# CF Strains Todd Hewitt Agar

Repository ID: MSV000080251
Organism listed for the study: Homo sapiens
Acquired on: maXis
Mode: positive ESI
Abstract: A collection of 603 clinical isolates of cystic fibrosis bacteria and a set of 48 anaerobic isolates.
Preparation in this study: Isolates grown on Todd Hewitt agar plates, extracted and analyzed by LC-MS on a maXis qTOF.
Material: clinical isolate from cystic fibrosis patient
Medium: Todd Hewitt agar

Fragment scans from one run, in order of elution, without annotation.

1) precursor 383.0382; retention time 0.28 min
84.063 (Intensität 0.07); 129.077 (Intensität 0.09); 140.040 (Intensität 0.19); 162.016 (Intensität 0.07); 166.097 (Intensität 0.06); 176.030 (Intensität 0.10); 191.042 (Intensität 0.13); 199.952 (Intensität 0.07); 203.011 (Intensität 1.00); 210.012 (Intensität 0.07)

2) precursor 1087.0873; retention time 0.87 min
103.061 (Intensität 0.08); 120.081 (Intensität 0.06); 155.080 (Intensität 0.07); 166.041 (Intensität 0.07); 166.085 (Intensität 0.12); 167.095 (Intensität 0.06); 410.101 (Intensität 0.07); 922.009 (Intensität 1.00); 923.015 (Intensität 0.24); 924.034 (Intensität 0.14)

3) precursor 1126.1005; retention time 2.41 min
146.059 (Intensität 0.22); 154.144 (Intensität 0.15); 188.072 (Intensität 0.55); 203.061 (Intensität 0.16); 205.096 (Intensität 1.00); 205.122 (Intensität 0.16); 206.099 (Intensität 0.18); 279.127 (Intensität 0.15); 380.205 (Intensität 0.13); 922.022 (Intensität 0.14)

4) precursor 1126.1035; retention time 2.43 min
146.063 (Intensität 0.17); 188.070 (Intensität 0.25); 203.051 (Intensität 0.20); 205.098 (Intensität 1.00); 205.131 (Intensität 0.21); 227.103 (Intensität 0.17); 397.170 (Intensität 0.17); 569.638 (Intensität 0.17); 921.997 (Intensität 0.59); 922.997 (Intensität 0.24)

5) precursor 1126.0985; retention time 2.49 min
146.056 (Intensität 0.15); 158.811 (Intensität 0.09); 188.071 (Intensität 0.40); 205.095 (Intensität 1.00); 205.133 (Intensität 0.10); 206.100 (Intensität 0.19); 367.191 (Intensität 0.13); 595.586 (Intensität 0.09); 639.069 (Intensität 0.09); 922.011 (Intensität 0.16)

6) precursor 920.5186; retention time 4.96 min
227.105 (Intensität 0.67); 313.141 (Intensität 0.55); 325.184 (Intensität 0.55); 342.181 (Intensität 0.69); 344.180 (Intensität 1.00); 387.238 (Intensität 0.55); 487.260 (Intensität 0.56); 491.244 (Intensität 0.77); 602.330 (Intensität 0.63); 622.856 (Intensität 0.59)

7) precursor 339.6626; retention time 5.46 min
131.004 (Intensität 0.23); 144.073 (Intensität 0.14); 167.024 (Intensität 0.15); 182.104 (Intensität 0.16); 213.003 (Intensität 0.16); 234.959 (Intensität 0.14); 238.003 (Intensität 0.14); 240.228 (Intensität 1.00); 258.053 (Intensität 0.19); 267.103 (Intensität 0.15)

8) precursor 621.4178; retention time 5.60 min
149.009 (Intensität 0.10); 316.110 (Intensität 0.12); 337.114 (Intensität 0.11); 347.211 (Intensität 0.11); 390.750 (Intensität 0.11); 401.831 (Intensität 0.10); 415.218 (Intensität 0.14); 488.983 (Intensität 0.10); 619.336 (Intensität 0.11); 621.420 (Intensität 1.00)

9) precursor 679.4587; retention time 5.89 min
131.005 (Intensität 0.07); 151.008 (Intensität 0.08); 164.919 (Intensität 0.07); 362.205 (Intensität 0.08); 372.991 (Intensität 0.07); 404.985 (Intensität 0.07); 476.821 (Intensität 0.07); 589.011 (Intensität 0.07); 650.193 (Intensität 0.07); 679.462 (Intensität 1.00)

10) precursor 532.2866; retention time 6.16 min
107.088 (Intensität 0.08); 119.086 (Intensität 0.16); 120.098 (Intensität 0.06); 135.085 (Intensität 0.09); 340.920 (Intensität 0.07); 411.024 (Intensität 0.07); 420.806 (Intensität 0.07); 437.193 (Intensität 1.00); 438.197 (Intensität 0.41); 439.199 (Intensität 0.23)

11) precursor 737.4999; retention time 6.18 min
86.094 (Intensität 0.09); 120.968 (Intensität 0.11); 168.084 (Intensität 0.09); 247.074 (Intensität 0.09); 261.185 (Intensität 0.09); 265.073 (Intensität 0.12); 283.167 (Intensität 0.10); 437.192 (Intensität 0.40); 565.201 (Intensität 0.09); 737.495 (Intensität 1.00)

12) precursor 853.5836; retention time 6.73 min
115.041 (Intensität 0.13); 273.151 (Intensität 0.15); 348.653 (Intensität 0.19); 379.143 (Intensität 0.16); 492.237 (Intensität 0.12); 577.499 (Intensität 0.12); 622.519 (Intensität 0.14); 656.601 (Intensität 0.12); 689.053 (Intensität 0.13); 853.587 (Intensität 1.00)

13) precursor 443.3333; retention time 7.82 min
81.073 (Intensität 0.16); 85.065 (Intensität 0.13); 123.119 (Intensität 0.14); 125.116 (Intensität 0.12); 142.942 (Intensität 0.16); 230.124 (Intensität 0.17); 340.318 (Intensität 0.14); 341.320 (Intensität 0.17); 441.298 (Intensität 0.13); 443.333 (Intensität 1.00)

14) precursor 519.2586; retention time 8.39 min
111.076 (Intensität 0.10); 191.026 (Intensität 0.09); 247.218 (Intensität 0.09); 251.048 (Intensität 0.10); 307.109 (Intensität 0.11); 364.205 (Intensität 0.10); 459.352 (Intensität 0.09); 516.351 (Intensität 0.09); 517.335 (Intensität 0.12); 519.259 (Intensität 1.00)

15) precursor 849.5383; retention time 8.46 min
274.972 (Intensität 0.09); 338.133 (Intensität 0.11); 353.276 (Intensität 0.12); 360.025 (Intensität 0.11); 403.287 (Intensität 0.10); 407.012 (Intensität 0.10); 519.259 (Intensität 1.00); 520.266 (Intensität 0.61); 523.049 (Intensität 0.10); 535.222 (Intensität 0.10)

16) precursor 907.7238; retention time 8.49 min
117.093 (Intensität 0.05); 326.059 (Intensität 0.05); 408.349 (Intensität 0.05); 425.362 (Intensität 0.05); 465.354 (Intensität 1.00); 466.357 (Intensität 0.30); 467.355 (Intensität 0.13); 468.674 (Intensität 0.05); 557.407 (Intensität 0.05); 775.574 (Intensität 0.05)

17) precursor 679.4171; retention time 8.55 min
123.006 (Intensität 0.05); 174.991 (Intensität 0.05); 180.135 (Intensität 0.05); 204.053 (Intensität 0.05); 218.957 (Intensität 0.05); 278.337 (Intensität 0.05); 353.265 (Intensität 0.07); 537.408 (Intensität 0.05); 677.405 (Intensität 0.08); 679.415 (Intensität 1.00)

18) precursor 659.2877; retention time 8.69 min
72.957 (Intensität 0.16); 107.082 (Intensität 0.17); 129.051 (Intensität 0.15); 157.137 (Intensität 0.15); 162.048 (Intensität 0.13); 202.093 (Intensität 0.13); 229.142 (Intensität 0.15); 339.040 (Intensität 0.13); 656.509 (Intensität 0.13); 659.285 (Intensität 1.00)

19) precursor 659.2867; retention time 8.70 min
150.937 (Intensität 0.13); 150.976 (Intensität 0.12); 237.112 (Intensität 0.12); 291.079 (Intensität 0.11); 360.202 (Intensität 0.12); 381.202 (Intensität 0.13); 495.277 (Intensität 0.21); 518.920 (Intensität 0.12); 607.391 (Intensität 0.21); 659.286 (Intensität 1.00)

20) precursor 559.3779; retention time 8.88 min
175.141 (Intensität 0.68); 218.093 (Intensität 1.00); 299.075 (Intensität 0.65); 299.761 (Intensität 0.86); 322.815 (Intensität 0.68); 358.770 (Intensität 0.73); 360.036 (Intensität 0.67); 381.908 (Intensität 0.73); 422.734 (Intensität 0.64); 524.327 (Intensität 0.69)

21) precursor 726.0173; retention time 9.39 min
175.132 (Intensität 0.09); 186.122 (Intensität 0.09); 233.175 (Intensität 0.10); 244.161 (Intensität 0.08); 291.220 (Intensität 0.15); 663.441 (Intensität 0.11); 685.432 (Intensität 1.00); 686.439 (Intensität 0.30); 686.536 (Intensität 0.10); 687.444 (Intensität 0.11)

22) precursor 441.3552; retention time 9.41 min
124.036 (Intensität 0.12); 134.015 (Intensität 0.11); 158.018 (Intensität 0.12); 185.889 (Intensität 0.10); 217.152 (Intensität 0.11); 275.038 (Intensität 0.11); 307.270 (Intensität 0.10); 335.292 (Intensität 0.12); 401.274 (Intensität 0.10); 441.354 (Intensität 1.00)

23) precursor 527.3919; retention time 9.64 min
199.125 (Intensität 0.09); 222.110 (Intensität 0.09); 254.844 (Intensität 0.11); 327.176 (Intensität 0.09); 344.996 (Intensität 0.10); 346.082 (Intensität 0.10); 414.405 (Intensität 0.10); 460.461 (Intensität 0.10); 525.854 (Intensität 0.10); 527.391 (Intensität 1.00)

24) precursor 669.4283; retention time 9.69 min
87.045 (Intensität 0.24); 145.085 (Intensität 0.10); 200.122 (Intensität 0.12); 229.145 (Intensität 0.09); 259.168 (Intensität 0.08); 261.164 (Intensität 0.09); 262.166 (Intensität 0.13); 465.204 (Intensität 0.13); 667.506 (Intensität 0.10); 669.426 (Intensität 1.00)

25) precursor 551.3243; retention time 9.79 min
107.082 (Intensität 0.11); 133.082 (Intensität 0.23); 157.089 (Intensität 0.14); 185.068 (Intensität 0.11); 281.067 (Intensität 0.11); 284.806 (Intensität 0.11); 301.137 (Intensität 0.14); 381.330 (Intensität 0.11); 414.269 (Intensität 0.20); 551.328 (Intensität 1.00)

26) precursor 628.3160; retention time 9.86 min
117.091 (Intensität 0.09); 176.074 (Intensität 0.14); 210.052 (Intensität 0.08); 242.283 (Intensität 0.09); 441.217 (Intensität 0.14); 497.281 (Intensität 1.00); 498.285 (Intensität 0.33); 498.350 (Intensität 0.08); 499.284 (Intensität 0.10); 628.316 (Intensität 0.17)

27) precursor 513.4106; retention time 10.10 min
184.888 (Intensität 0.06); 206.894 (Intensität 0.06); 273.796 (Intensität 0.06); 283.264 (Intensität 0.06); 288.251 (Intensität 0.07); 299.152 (Intensität 0.06); 302.148 (Intensität 0.06); 346.796 (Intensität 0.07); 469.312 (Intensität 0.06); 513.413 (Intensität 1.00)

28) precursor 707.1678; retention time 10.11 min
83.082 (Intensität 0.21); 338.967 (Intensität 0.19); 423.273 (Intensität 0.18); 503.967 (Intensität 0.19); 563.499 (Intensität 0.23); 564.506 (Intensität 0.18); 608.419 (Intensität 0.19); 705.430 (Intensität 0.22); 705.479 (Intensität 0.19); 707.169 (Intensität 1.00)

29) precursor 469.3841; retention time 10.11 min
131.887 (Intensität 0.07); 149.021 (Intensität 0.07); 184.893 (Intensität 0.09); 235.136 (Intensität 0.09); 240.008 (Intensität 0.09); 242.843 (Intensität 0.13); 264.967 (Intensität 0.08); 310.221 (Intensität 0.09); 380.337 (Intensität 0.08); 469.386 (Intensität 1.00)

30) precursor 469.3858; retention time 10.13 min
106.049 (Intensität 0.06); 133.085 (Intensität 0.11); 139.074 (Intensität 0.06); 199.136 (Intensität 0.07); 200.142 (Intensität 0.05); 215.185 (Intensität 0.05); 282.275 (Intensität 0.05); 370.741 (Intensität 0.06); 390.413 (Intensität 0.05); 469.386 (Intensität 1.00)

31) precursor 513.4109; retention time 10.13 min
159.112 (Intensität 0.08); 181.092 (Intensität 0.08); 184.892 (Intensität 0.11); 193.040 (Intensität 0.09); 200.860 (Intensität 0.07); 202.104 (Intensität 0.08); 331.133 (Intensität 0.08); 363.792 (Intensität 0.09); 511.381 (Intensität 0.08); 513.412 (Intensität 1.00)

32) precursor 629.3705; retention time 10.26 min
117.093 (Intensität 0.12); 176.068 (Intensität 0.23); 190.897 (Intensität 0.16); 203.137 (Intensität 0.16); 226.953 (Intensität 0.20); 283.260 (Intensität 0.14); 384.184 (Intensität 0.12); 627.413 (Intensität 0.12); 627.557 (Intensität 0.16); 629.372 (Intensität 1.00)

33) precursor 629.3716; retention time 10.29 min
133.091 (Intensität 0.14); 243.156 (Intensität 0.15); 329.246 (Intensität 0.13); 343.225 (Intensität 0.14); 344.002 (Intensität 0.14); 405.953 (Intensität 0.16); 531.401 (Intensität 0.16); 627.402 (Intensität 0.14); 627.731 (Intensität 0.15); 629.368 (Intensität 1.00)

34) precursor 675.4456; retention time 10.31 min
64.028 (Intensität 0.15); 88.048 (Intensität 0.15); 157.119 (Intensität 0.30); 203.129 (Intensität 0.26); 206.138 (Intensität 0.15); 273.167 (Intensität 0.18); 293.199 (Intensität 0.15); 342.777 (Intensität 0.22); 510.337 (Intensität 0.16); 675.445 (Intensität 1.00)

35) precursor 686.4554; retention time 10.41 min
81.072 (Intensität 0.54); 83.084 (Intensität 0.48); 157.122 (Intensität 0.43); 164.009 (Intensität 0.64); 200.122 (Intensität 0.44); 515.701 (Intensität 0.43); 549.484 (Intensität 0.80); 550.478 (Intensität 0.43); 643.440 (Intensität 0.49); 686.456 (Intensität 1.00)

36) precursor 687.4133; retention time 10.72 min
162.998 (Intensität 0.13); 175.039 (Intensität 0.13); 215.150 (Intensität 0.16); 226.954 (Intensität 0.18); 523.467 (Intensität 0.14); 545.430 (Intensität 0.20); 569.012 (Intensität 0.14); 643.424 (Intensität 0.19); 685.441 (Intensität 0.19); 687.414 (Intensität 1.00)

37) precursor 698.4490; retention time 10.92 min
244.162 (Intensität 0.64); 261.173 (Intensität 0.64); 374.005 (Intensität 0.59); 418.279 (Intensität 0.72); 431.010 (Intensität 0.61); 471.333 (Intensität 0.62); 589.306 (Intensität 0.93); 645.367 (Intensität 0.92); 654.423 (Intensität 0.59); 698.450 (Intensität 1.00)

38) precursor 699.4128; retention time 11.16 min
144.081 (Intensität 0.11); 158.113 (Intensität 0.08); 163.078 (Intensität 0.09); 200.119 (Intensität 0.09); 226.949 (Intensität 0.15); 442.233 (Intensität 0.09); 496.984 (Intensität 0.10); 641.533 (Intensität 0.08); 697.117 (Intensität 0.08); 699.411 (Intensität 1.00)

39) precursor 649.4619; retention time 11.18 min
175.028 (Intensität 0.14); 176.067 (Intensität 0.15); 213.078 (Intensität 0.17); 359.026 (Intensität 0.13); 535.315 (Intensität 0.14); 537.342 (Intensität 0.28); 589.434 (Intensität 0.15); 647.433 (Intensität 0.69); 647.552 (Intensität 0.14); 649.464 (Intensität 1.00)

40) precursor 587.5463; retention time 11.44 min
158.965 (Intensität 0.09); 176.065 (Intensität 0.10); 226.951 (Intensität 0.14); 233.073 (Intensität 0.08); 299.314 (Intensität 0.08); 338.231 (Intensität 0.07); 370.028 (Intensität 0.07); 372.138 (Intensität 0.08); 584.874 (Intensität 0.07); 587.547 (Intensität 1.00)

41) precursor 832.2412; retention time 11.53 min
149.044 (Intensität 0.25); 221.086 (Intensität 0.23); 226.953 (Intensität 0.19); 239.096 (Intensität 0.32); 281.055 (Intensität 0.19); 299.064 (Intensität 0.21); 355.070 (Intensität 1.00); 356.065 (Intensität 0.43); 429.076 (Intensität 0.26); 430.084 (Intensität 0.19)

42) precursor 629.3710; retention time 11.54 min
158.962 (Intensität 0.07); 175.028 (Intensität 0.07); 200.986 (Intensität 0.08); 226.948 (Intensität 0.10); 298.980 (Intensität 0.07); 326.087 (Intensität 0.07); 332.135 (Intensität 0.07); 434.956 (Intensität 0.07); 546.367 (Intensität 0.09); 629.372 (Intensität 1.00)

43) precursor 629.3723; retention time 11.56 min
90.975 (Intensität 0.07); 133.103 (Intensität 0.08); 158.964 (Intensität 0.11); 162.049 (Intensität 0.11); 226.946 (Intensität 0.07); 355.112 (Intensität 0.07); 357.995 (Intensität 0.07); 437.722 (Intensität 0.07); 565.987 (Intensität 0.08); 629.374 (Intensität 1.00)

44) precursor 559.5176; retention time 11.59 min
90.978 (Intensität 0.19); 104.024 (Intensität 0.15); 216.923 (Intensität 0.29); 226.951 (Intensität 0.21); 284.826 (Intensität 0.15); 440.521 (Intensität 0.16); 466.748 (Intensität 0.17); 515.331 (Intensität 0.15); 516.332 (Intensität 0.24); 559.516 (Intensität 1.00)

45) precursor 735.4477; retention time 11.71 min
120.964 (Intensität 0.15); 158.965 (Intensität 0.18); 163.998 (Intensität 0.12); 176.060 (Intensität 0.14); 226.951 (Intensität 0.20); 362.934 (Intensität 0.14); 611.033 (Intensität 0.14); 697.993 (Intensität 0.12); 733.534 (Intensität 0.13); 735.454 (Intensität 1.00)

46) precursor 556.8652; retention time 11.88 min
73.028 (Intensität 0.29); 82.948 (Intensität 0.40); 133.084 (Intensität 0.25); 158.967 (Intensität 0.31); 174.049 (Intensität 0.26); 216.920 (Intensität 0.75); 226.949 (Intensität 1.00); 316.902 (Intensität 0.24); 352.804 (Intensität 0.33); 491.091 (Intensität 0.27)

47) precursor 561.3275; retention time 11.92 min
90.976 (Intensität 0.25); 158.965 (Intensität 0.12); 159.969 (Intensität 0.12); 218.920 (Intensität 0.19); 341.043 (Intensität 0.13); 515.327 (Intensität 0.16); 537.189 (Intensität 0.11); 559.386 (Intensität 0.36); 559.517 (Intensität 1.00); 561.326 (Intensität 0.33)

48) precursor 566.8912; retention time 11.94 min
90.978 (Intensität 0.24); 158.964 (Intensität 1.00); 166.129 (Intensität 0.13); 177.070 (Intensität 0.14); 219.098 (Intensität 0.14); 226.953 (Intensität 0.66); 291.983 (Intensität 0.13); 363.129 (Intensität 0.15); 450.057 (Intensität 0.13); 565.047 (Intensität 0.15)

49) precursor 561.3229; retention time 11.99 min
110.043 (Intensität 0.14); 175.033 (Intensität 0.25); 204.056 (Intensität 0.14); 249.059 (Intensität 0.17); 371.161 (Intensität 0.18); 516.316 (Intensität 0.15); 559.375 (Intensität 0.65); 559.513 (Intensität 1.00); 559.568 (Intensität 0.19); 561.331 (Intensität 0.43)

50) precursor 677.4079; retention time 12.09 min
134.999 (Intensität 0.15); 158.967 (Intensität 0.14); 175.037 (Intensität 0.14); 226.948 (Intensität 0.23); 270.971 (Intensität 0.16); 287.995 (Intensität 0.15); 322.866 (Intensität 0.15); 336.930 (Intensität 0.14); 609.312 (Intensität 0.14); 677.406 (Intensität 1.00)

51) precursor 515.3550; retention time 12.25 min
90.981 (Intensität 0.18); 93.068 (Intensität 0.15); 175.033 (Intensität 0.18); 175.953 (Intensität 0.15); 176.063 (Intensität 0.23); 209.925 (Intensität 0.18); 284.268 (Intensität 0.18); 472.284 (Intensität 0.15); 513.409 (Intensität 0.23); 515.354 (Intensität 1.00)

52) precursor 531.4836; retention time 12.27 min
90.977 (Intensität 0.22); 158.011 (Intensität 0.11); 158.964 (Intensität 0.38); 176.067 (Intensität 0.19); 200.953 (Intensität 0.11); 226.953 (Intensität 0.27); 230.966 (Intensität 0.11); 418.909 (Intensität 0.11); 475.724 (Intensität 0.11); 531.487 (Intensität 1.00)

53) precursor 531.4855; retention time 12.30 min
90.976 (Intensität 0.13); 158.962 (Intensität 0.16); 160.042 (Intensität 0.13); 162.050 (Intensität 0.12); 176.066 (Intensität 0.10); 226.954 (Intensität 0.16); 227.952 (Intensität 0.10); 260.168 (Intensität 0.11); 487.315 (Intensität 0.10); 531.486 (Intensität 1.00)

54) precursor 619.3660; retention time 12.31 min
82.948 (Intensität 0.19); 84.049 (Intensität 0.20); 158.963 (Intensität 0.18); 191.049 (Intensität 0.16); 419.044 (Intensität 0.19); 553.847 (Intensität 0.18); 573.360 (Intensität 0.21); 611.046 (Intensität 0.16); 617.470 (Intensität 0.17); 619.371 (Intensität 1.00)

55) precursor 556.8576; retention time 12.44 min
90.976 (Intensität 0.90); 158.965 (Intensität 1.00); 216.922 (Intensität 0.39); 226.951 (Intensität 0.61); 227.963 (Intensität 0.36); 228.224 (Intensität 0.40); 282.277 (Intensität 0.39); 283.267 (Intensität 0.45); 444.367 (Intensität 0.37); 554.860 (Intensität 0.38)

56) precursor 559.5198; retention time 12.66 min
80.952 (Intensität 0.14); 90.977 (Intensität 0.24); 158.961 (Intensität 0.29); 162.999 (Intensität 0.19); 165.057 (Intensität 0.14); 191.027 (Intensität 0.14); 226.951 (Intensität 0.23); 272.092 (Intensität 0.14); 515.330 (Intensität 0.15); 559.517 (Intensität 1.00)

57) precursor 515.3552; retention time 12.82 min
115.022 (Intensität 0.13); 123.015 (Intensität 0.11); 144.018 (Intensität 0.12); 176.069 (Intensität 0.19); 201.167 (Intensität 0.12); 211.781 (Intensität 0.13); 278.796 (Intensität 0.12); 469.314 (Intensität 0.19); 470.381 (Intensität 0.10); 515.352 (Intensität 1.00)

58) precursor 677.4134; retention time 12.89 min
218.928 (Intensität 0.17); 229.811 (Intensität 0.13); 304.010 (Intensität 0.13); 482.526 (Intensität 0.22); 483.527 (Intensität 0.13); 537.399 (Intensität 0.25); 538.407 (Intensität 0.58); 539.393 (Intensität 0.31); 540.402 (Intensität 0.16); 677.412 (Intensität 1.00)

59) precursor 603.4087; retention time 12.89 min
147.010 (Intensität 0.15); 163.147 (Intensität 0.17); 226.951 (Intensität 0.21); 243.935 (Intensität 0.19); 374.240 (Intensität 0.15); 537.336 (Intensität 0.15); 537.395 (Intensität 1.00); 538.395 (Intensität 0.28); 601.460 (Intensität 0.24); 603.408 (Intensität 0.64)

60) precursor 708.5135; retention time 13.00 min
439.213 (Intensität 0.12); 495.267 (Intensität 0.62); 496.272 (Intensität 0.10); 551.329 (Intensität 1.00); 552.337 (Intensität 0.32); 607.393 (Intensität 0.60); 608.396 (Intensität 0.32); 663.457 (Intensität 0.81); 664.459 (Intensität 0.23); 665.457 (Intensität 0.19)

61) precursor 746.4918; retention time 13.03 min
84.044 (Intensität 0.30); 495.265 (Intensität 0.50); 496.267 (Intensität 0.22); 551.330 (Intensität 0.52); 552.326 (Intensität 0.35); 607.389 (Intensität 0.33); 608.392 (Intensität 0.52); 609.406 (Intensität 0.27); 663.450 (Intensität 1.00); 664.459 (Intensität 0.63)

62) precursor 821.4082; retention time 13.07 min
156.142 (Intensität 0.08); 161.107 (Intensität 0.07); 185.138 (Intensität 0.05); 298.963 (Intensität 0.04); 478.829 (Intensität 0.04); 684.309 (Intensität 0.06); 685.433 (Intensität 1.00); 686.437 (Intensität 0.48); 687.435 (Intensität 0.12); 762.502 (Intensität 0.04)

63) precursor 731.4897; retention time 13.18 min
200.955 (Intensität 0.09); 226.948 (Intensität 0.21); 320.856 (Intensität 0.10); 589.522 (Intensität 0.10); 685.432 (Intensität 0.11); 686.436 (Intensität 1.00); 687.440 (Intensität 0.69); 688.445 (Intensität 0.15); 688.520 (Intensität 0.08); 689.440 (Intensität 0.09)

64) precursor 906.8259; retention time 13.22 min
226.951 (Intensität 1.00); 242.284 (Intensität 0.73); 243.286 (Intensität 0.38); 244.170 (Intensität 0.22); 247.167 (Intensität 0.23); 294.941 (Intensität 0.34); 362.923 (Intensität 0.37); 363.933 (Intensität 0.24); 430.911 (Intensität 0.96); 498.901 (Intensität 0.26)

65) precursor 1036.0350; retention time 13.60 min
115.036 (Intensität 0.19); 511.326 (Intensität 0.21); 846.891 (Intensität 0.17); 862.764 (Intensität 0.16); 870.418 (Intensität 0.21); 882.737 (Intensität 0.14); 943.988 (Intensität 1.00); 945.000 (Intensität 0.54); 974.739 (Intensität 0.15); 1006.592 (Intensität 0.23)
